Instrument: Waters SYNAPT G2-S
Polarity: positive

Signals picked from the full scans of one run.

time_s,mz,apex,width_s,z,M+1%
794,223.063,5.2e2,7,-,-
794,443.334,4.6e2,6,-,-
794,494.135,4.5e2,8,-,-
794,587.362,3.9e2,10,-,-
795,827.346,8.9e2,47,-,-
795,269.105,8.7e2,10,-,-
795,1045.581,7.9e2,5,1,93
795,357.066,7.4e2,4,-,-
795,286.044,6.7e2,56,-,-
795,686.268,6.6e2,97,-,-
795,781.270,4.8e2,17,-,-
796,1001.557,9.2e2,6,-,-
796,685.266,8.5e2,90,-,-
796,272.058,7.1e2,97,-,-
796,594.430,6.7e2,8,-,-
796,605.401,6.4e2,4,-,-
796,780.268,5.7e2,19,-,-
796,776.297,5.3e2,75,-,-
797,980.586,7.5e2,12,-,-
797,297.059,6.0e2,12,-,-
797,344.939,6.0e2,37,-,-
797,266.033,5.0e2,20,-,-
797,1020.535,4.5e2,4,-,-
798,776.566,7.4e2,7,-,-
798,762.331,6.3e2,39,-,-
798,477.137,6.3e2,18,-,-
798,824.572,6.1e2,21,-,-
798,936.563,5.7e2,7,-,-
798,870.372,5.4e2,46,-,-
798,302.983,5.3e2,23,-,-
798,326.377,5.2e2,48,-,-
798,105.070,5.0e2,7,-,-
798,1127.804,4.9e2,11,-,-
799,507.368,8.4e2,4,-,-
799,535.169,8.3e2,24,-,-
799,195.996,8.2e2,34,-,-
799,769.198,8.2e2,33,-,-
799,578.249,6.3e2,7,-,-
799,689.520,4.5e2,6,-,-
800,1136.855,6.1e2,34,1,77
